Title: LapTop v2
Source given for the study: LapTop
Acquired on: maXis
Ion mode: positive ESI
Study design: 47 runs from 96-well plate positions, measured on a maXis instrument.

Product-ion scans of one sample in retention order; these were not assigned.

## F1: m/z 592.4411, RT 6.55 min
Major (> 20 %): m/z 119.080	134.113	151.076	173.094	177.089	179.065	289.141	295.130	311.251	313.228	317.171	318.160	331.028	365.200	388.240	409.345	413.356	433.184	434.282	450.256	463.235	551.334	552.329	553.342	575.388	589.386	589.427	590.387

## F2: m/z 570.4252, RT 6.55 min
Major (> 20 %): m/z 109.083	119.084	127.115	134.971	135.121	160.119	184.072	255.210	261.056	295.113	311.288	408.234	415.291	442.266	442.350	448.313	490.357	509.358	531.329	534.359	537.374	551.358	553.437	567.348	567.366	567.392	568.382	568.755

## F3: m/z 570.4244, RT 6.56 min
Major (> 20 %): m/z 100.090	121.099	125.100	150.091	159.122	163.118	184.036	229.018	266.144	267.158	283.156	289.141	301.225	307.154	321.243	332.753	348.263	397.272	428.298	429.344	503.885	509.349	513.338	516.456	520.427	531.298	567.347	567.381

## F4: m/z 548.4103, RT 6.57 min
Major (> 20 %): m/z 123.040	157.102	191.108	223.128	236.123	249.111	261.149	262.111	275.196	277.147	288.138	303.153	331.199	351.200	365.136	376.122	498.023	545.348	546.271	546.302	546.351
Minor (≤ 20 %): m/z 98.102	247.164	273.208	339.284	429.254	437.442	512.811

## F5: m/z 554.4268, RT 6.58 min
Major (> 20 %): m/z 55.897	130.161	153.139	161.129	179.066	179.140	182.101	215.098	221.118	227.133	234.738	271.095	273.266	279.232	296.043	308.149	308.666	333.152	361.210	367.301	371.225	385.248	491.349	534.378	537.377	551.349	551.389	552.360

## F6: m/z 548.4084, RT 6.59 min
Major (> 20 %): m/z 123.981	135.119	191.094	261.112	275.117	379.067	545.342	546.350	546.415
Minor (≤ 20 %): m/z 95.087	107.086	114.084	123.113	155.144	175.110	263.165	269.252	297.169	298.281	329.197	397.720	411.261	433.229	436.149	438.465	466.228	490.239	536.619

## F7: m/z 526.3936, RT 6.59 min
Major (> 20 %): m/z 78.049	107.090	115.069	123.121	131.088	145.097	149.132	173.108	191.101	191.179	215.078	231.024	244.212	258.173	289.177	300.700	309.183	345.189	351.223	360.186	407.704	438.316	451.274	466.773	483.339	523.320	524.329	524.365

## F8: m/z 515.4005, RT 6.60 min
Major (> 20 %): m/z 130.095	137.065	137.093	150.062	166.090	171.099	179.140	183.101	188.115	195.109	203.097	246.137	259.004	289.158	295.188	303.192	331.224	335.186	354.252	355.273	359.213	386.990	387.174	431.135	497.338	503.251	513.346	513.407

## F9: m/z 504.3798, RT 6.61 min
Major (> 20 %): m/z 67.982	105.070	145.099	149.135	161.102	169.123	190.125	207.102	223.092	227.132	233.116	291.198	293.210	294.205	303.157	304.204	305.177	312.279	373.928	420.222	434.278	437.275	461.064	483.364	485.351	501.357	502.327	502.382

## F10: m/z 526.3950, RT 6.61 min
Major (> 20 %): m/z 105.068	119.084	133.095	147.092	152.147	153.090	160.125	161.140	167.108	171.211	175.112	191.174	193.123	221.125	233.117	243.160	251.139	253.159	279.237	284.175	285.186	321.275	453.342	467.324	493.352	507.358	523.374	524.321

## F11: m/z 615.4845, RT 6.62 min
Major (> 20 %): m/z 97.069	107.086	119.086	131.061	145.062	167.116	170.109	186.105	207.104	215.179	235.098	255.121	283.268	289.206	293.241	298.106	321.160	323.142	334.224	408.303	409.296	478.885	555.405	566.842	579.835	596.381	613.402	613.444

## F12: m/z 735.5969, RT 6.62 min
Major (> 20 %): m/z 127.114	135.116	177.126	184.103	185.068	220.103	227.131	236.151	251.191	267.106	277.209	281.263	318.182	321.135	328.995	367.213	393.251	417.224	431.234	438.253	445.301	547.364	619.342	718.464	719.290	731.464	732.446	733.465

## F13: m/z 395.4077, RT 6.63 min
Major (> 20 %): m/z 91.052	95.086	105.070	117.069	118.074	119.085	128.063	129.072	131.085	133.102	143.085	145.101	146.104	147.113	157.100	159.117	160.121	161.133	171.115	173.132	213.162
Minor (≤ 20 %): m/z 115.057	141.067	185.133	189.168	247.238	275.274	301.293

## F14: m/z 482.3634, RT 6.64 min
Major (> 20 %): m/z 109.068	145.103	147.119	152.116	171.112	173.134	175.148	177.115	179.103	183.152	187.149	271.203	277.229	291.225	366.227	375.204	382.284	422.352	438.233	461.551	479.254	479.267	479.321	479.337	480.308

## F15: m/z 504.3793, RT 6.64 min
Major (> 20 %): m/z 137.131	149.096	177.115	187.132	189.086	199.130	199.152	215.142	233.114	235.147	249.166	273.184	274.182	293.213	295.209	307.180	319.233	321.235	336.259	355.286	362.254	435.216	447.296	467.822	485.352	501.375	502.310	502.362

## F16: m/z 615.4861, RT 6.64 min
Major (> 20 %): m/z 109.104	135.117	142.076	147.121	151.118	157.103	165.098	191.147	251.121	252.125	261.147	266.145	280.134	293.234	313.137	317.176	317.218	318.171	324.205	337.248	368.285	440.521	441.344	482.320	599.362	613.375	613.416	613.452

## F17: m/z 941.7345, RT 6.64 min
Major (> 20 %): m/z 135.075	139.077	229.145	233.084	236.255	269.150	275.187	277.130	285.187	287.002	305.143	307.169	333.214	365.273	385.166	387.284	415.223	434.217	461.325	493.332	521.362	547.332	569.297	607.250	615.421	937.645	938.550	939.545

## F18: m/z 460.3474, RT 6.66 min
Major (> 20 %): m/z 79.034	109.106	121.063	124.116	125.098	135.117	145.100	149.130	153.125	159.117	173.116	175.115	177.111	195.143	211.205	245.230	261.127	262.218	277.209	285.242	333.192	369.228	376.246	387.789	393.310	441.306	444.306	457.354

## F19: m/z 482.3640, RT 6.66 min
Major (> 20 %): m/z 94.070	127.116	145.100	149.091	165.051	173.136	174.132	183.119	191.103	191.174	201.158	209.052	210.109	229.199	241.130	249.182	298.357	307.135	326.246	355.283	356.674	357.249	363.303	367.133	391.341	463.236	479.323	480.346

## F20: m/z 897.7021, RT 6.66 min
Major (> 20 %): m/z 47.964	124.082	131.113	149.098	151.109	152.108	153.105	163.113	166.100	187.135	239.093	295.889	327.173	349.195	479.250	491.367	514.290	519.353	535.293	537.430	551.344	571.325	715.433	860.495	893.605	894.603	895.113	895.600

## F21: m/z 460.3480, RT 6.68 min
Major (> 20 %): m/z 107.092	109.060	111.081	123.116	129.099	136.119	149.132	153.090	154.098	157.104	159.087	164.150	169.967	203.148	220.141	236.160	247.176	259.170	276.131	285.243	289.161	347.201	366.086	367.217	412.290	442.359	457.351	458.357

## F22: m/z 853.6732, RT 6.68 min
Major (> 20 %): m/z 119.088	133.105	158.960	185.081	195.122	213.088	229.157	240.174	243.101	257.193	277.146	281.136	283.008	283.167	325.136	335.166	447.266	451.303	521.341	551.348	553.350	650.451	663.415	666.413	679.452	775.785	851.514	851.596

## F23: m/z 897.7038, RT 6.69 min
Major (> 20 %): m/z 95.054	95.087	135.080	163.110	185.103	189.119	257.285	259.158	275.153	276.170	328.194	352.200	367.282	386.267	390.236	397.219	491.303	521.339	527.263	567.296	581.406	661.372	736.953	800.459	893.619	894.581	894.626	895.585

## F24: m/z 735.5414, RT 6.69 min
Major (> 20 %): m/z 95.087	184.128	185.011	186.075	187.102	225.112	235.103	249.111	258.860	319.156	328.248	365.145	376.238	377.222	391.233	399.188	403.215	410.318	417.230	488.233	547.275	547.372	548.352	554.327	631.412	717.451	731.435	733.484

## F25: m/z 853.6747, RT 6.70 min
Major (> 20 %): m/z 109.097	157.116	180.118	207.092	210.143	213.163	227.138	229.060	255.114	263.165	323.245	353.233	383.198	405.228	407.245	409.307	442.304	467.298	501.351	514.360	515.290	627.505	677.457	691.509	744.139	832.477	851.558	851.585

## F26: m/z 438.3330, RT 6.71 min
Major (> 20 %): m/z 97.028	121.067	123.117	135.123	147.114	159.119	163.143	165.099	169.109	181.059	191.056	193.120	199.169	245.145	261.914	267.183	267.219	309.165	325.121	327.222	351.181	368.254	381.354	393.735	404.405	422.274	436.272	436.780

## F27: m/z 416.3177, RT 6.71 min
Major (> 20 %): m/z 100.126	124.050	135.114	147.116	151.071	159.119	163.148	171.130	181.117	205.117	205.185	206.129	209.187	218.089	222.166	269.176	275.166	285.235	289.249	311.204	330.236	348.184	357.221	381.171	395.272	397.326	413.325	414.342

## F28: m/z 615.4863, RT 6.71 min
Major (> 20 %): m/z 97.067	99.052	121.100	122.047	134.989	145.097	155.082	163.112	165.127	173.128	191.166	194.107	197.136	219.189	259.143	317.171	324.247	329.218	361.209	389.270	409.347	443.379	445.282	461.366	543.359	583.389	601.416	613.398

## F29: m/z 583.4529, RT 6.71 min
Major (> 20 %): m/z 199.149	317.173	581.356
Minor (≤ 20 %): m/z 74.093	95.050	101.033	118.077	121.105	131.088	150.137	153.097	175.152	183.141	185.029	211.098	219.218	233.034	245.173	268.198	301.203	307.172	329.179	331.209	332.176	393.266	397.235	508.335	564.584

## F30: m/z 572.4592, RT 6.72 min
Major (> 20 %): m/z 117.099	125.099	157.102	189.162	244.165	257.148	261.145	305.776	315.152	316.658	317.163	325.283	333.286	369.369	372.175	385.313	411.360	411.789	412.365	435.317	447.291	469.409	491.207	504.281	561.362	569.375	570.374	570.625

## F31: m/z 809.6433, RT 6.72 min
Major (> 20 %): m/z 184.072	185.076	807.517
Minor (≤ 20 %): m/z 66.088	112.077	123.117	125.006	128.066	149.140	151.155	161.092	171.101	189.087	207.073	263.131	305.224	311.737	317.097	323.149	434.270	493.292	550.345	591.425	690.465	692.227	701.323	774.522	796.784

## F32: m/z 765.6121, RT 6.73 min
Major (> 20 %): m/z 86.876	107.962	108.092	133.099	135.077	161.097	164.189	172.120	229.120	232.055	239.136	271.088	279.232	325.172	361.281	415.221	447.307	464.215	472.245	483.403	521.815	579.353	607.846	650.358	761.138	761.533	763.483	763.540

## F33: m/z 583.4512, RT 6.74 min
Major (> 20 %): m/z 109.106	131.086	133.098	173.097	195.154	196.119	223.098	239.238	245.131	279.222	291.190	293.220	301.211	317.165	331.253	337.102	344.222	367.110	375.178	391.278	393.302	398.811	405.346	415.250	513.385	575.886	580.375	581.366

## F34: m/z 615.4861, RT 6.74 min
Major (> 20 %): m/z 95.046	109.101	111.077	121.065	130.075	135.084	189.090	193.114	194.169	197.187	200.907	203.052	219.124	238.138	271.157	285.114	301.194	303.164	317.208	337.209	430.338	494.412	508.380	549.813	556.365	558.407	564.646	613.395

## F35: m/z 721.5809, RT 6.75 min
Major (> 20 %): m/z 91.064	93.068	105.066	133.104	142.091	159.100	184.077	191.141	217.160	232.210	235.130	269.705	271.069	315.223	349.187	363.185	421.303	438.232	447.300	460.675	465.337	466.344	516.718	531.326	717.491	718.497	719.440	719.456

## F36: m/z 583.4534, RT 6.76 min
Major (> 20 %): m/z 135.077	135.096	137.128	156.116	173.079	189.131	189.159	196.147	197.078	201.164	205.083	205.123	206.138	211.091	245.180	291.262	314.193	317.164	329.139	332.217	353.264	377.311	455.267	521.362	536.324	574.590	580.383	581.384

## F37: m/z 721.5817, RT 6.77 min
Major (> 20 %): m/z 103.076	114.088	119.086	121.102	123.122	137.057	145.103	149.091	154.103	184.077	227.126	233.070	235.174	247.780	248.100	261.147	273.155	388.259	402.717	406.212	419.235	465.334	527.469	583.956	639.197	712.724	718.482	719.473

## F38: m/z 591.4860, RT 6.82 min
Major (> 20 %): m/z 411.362	412.364	589.427
Minor (≤ 20 %): m/z 107.053	107.086	119.084	121.101	123.112	125.060	133.101	149.130	157.100	159.080	159.116	161.094	163.151	173.132	175.115	175.146	191.188	201.127	317.172	318.172	337.201	393.348	413.370	429.370	430.374

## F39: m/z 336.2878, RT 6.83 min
Major (> 20 %): m/z 150.091	195.091	224.127	225.126
Minor (≤ 20 %): m/z 63.910	67.082	108.083	109.063	110.060	123.075	136.075	149.069	149.130	152.108	153.056	160.830	167.086	170.008	178.125	180.073	184.025	224.231	226.135	226.171	267.171	279.159	286.173	336.287

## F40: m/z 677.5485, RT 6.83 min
Major (> 20 %): m/z 109.099	121.066	135.121	145.100	179.106	211.096	227.069	234.175	263.162	297.180	315.160	317.174	375.201	378.208	385.205	395.241	421.184	493.325	517.354	538.379	588.380	613.413	616.793	661.434	674.394	674.453	675.416	675.451

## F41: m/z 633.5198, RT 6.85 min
Major (> 20 %): m/z 133.104	136.045	149.113	163.079	163.110	179.103	205.119	209.117	211.110	229.066	239.118	256.173	267.209	279.162	288.222	304.256	317.173	337.233	353.272	360.210	375.185	424.303	477.292	477.375	489.301	616.387	630.400	631.417

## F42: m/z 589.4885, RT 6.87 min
Major (> 20 %): m/z 109.101	126.138	149.098	157.100	181.088	185.130	191.108	193.173	221.139	247.129	270.107	317.171	318.172	347.250	356.275	385.665	404.282	406.724	411.363	412.364	421.310	499.346	519.067	531.362	535.376	547.344	587.380	587.627

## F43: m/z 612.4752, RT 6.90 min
Major (> 20 %): m/z 121.106	125.102	177.012	203.052	227.140	267.162	271.121	286.947	299.199	310.191	314.281	319.230	320.285	337.255	345.209	347.272	375.242	426.272	431.750	451.304	494.196	568.335	569.397	570.384	573.236	609.352	609.431	610.390

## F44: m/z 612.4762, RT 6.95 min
Major (> 20 %): m/z 121.093	147.118	169.094	183.112	210.123	269.226	281.190	291.120	294.318	305.277	316.164	317.173	321.137	337.291	339.106	378.959	391.341	397.328	410.367	423.320	453.377	514.664	543.333	545.361	568.377	609.411	610.304	610.408

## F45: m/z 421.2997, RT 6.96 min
Major (> 20 %): m/z 98.985	107.082	107.975	119.082	125.058	126.058	147.090	153.052	154.056	159.082	159.125	160.112	162.096	168.095	171.067	171.138	223.215	243.170	249.114	296.136	309.140	333.131	337.201	340.275	362.235	363.292	404.263	419.317

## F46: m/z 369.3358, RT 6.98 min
Major (> 20 %): m/z 105.071	107.084	109.104	119.056	135.115	139.829	141.066	160.951	168.090	170.094	179.138	191.186	191.205	196.108	199.035	201.009	204.185	211.165	217.186	231.151	267.148	297.163	297.263	299.193	311.128	313.676	367.203	367.290

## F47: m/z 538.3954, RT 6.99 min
Major (> 20 %): m/z 97.111	109.097	111.080	131.082	139.075	153.822	203.177	207.133	210.158	223.172	291.273	294.854	320.240	337.106	343.220	353.164	363.252	367.264	493.362	499.348	504.337	524.351	535.360	535.402	535.442	536.275	536.328	536.419

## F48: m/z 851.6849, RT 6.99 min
Major (> 20 %): m/z 91.055	93.075	99.044	117.157	119.091	162.134	169.089	211.093	225.113	225.158	227.139	261.224	318.253	351.254	383.257	465.283	466.182	477.333	522.331	548.377	633.485	661.436	773.585	787.479	847.565	848.590	849.403	849.558

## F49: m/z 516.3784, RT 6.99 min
Major (> 20 %): m/z 106.072	112.082	134.111	141.123	167.076	189.164	203.149	215.105	247.240	267.113	302.241	303.189	313.278	315.122	317.300	321.245	341.311	382.206	397.300	427.386	447.027	471.378	473.323	496.347	499.321	500.367	502.775	514.358

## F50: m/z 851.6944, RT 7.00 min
Major (> 20 %): m/z 107.090	115.059	135.124	155.109	157.102	161.055	171.102	185.144	205.119	223.128	253.131	283.161	319.226	338.188	353.198	381.250	493.247	547.314	588.376	590.491	661.461	664.439	679.459	691.463	790.031	848.550	849.530	849.590

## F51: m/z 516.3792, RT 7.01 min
Major (> 20 %): m/z 59.087	82.097	121.101	165.161	189.169	191.106	195.096	213.170	217.133	221.862	261.140	275.154	321.249	345.293	352.219	354.241	362.303	382.214	387.331	397.280	407.235	407.359	412.759	457.323	513.341	513.360	514.352	516.377
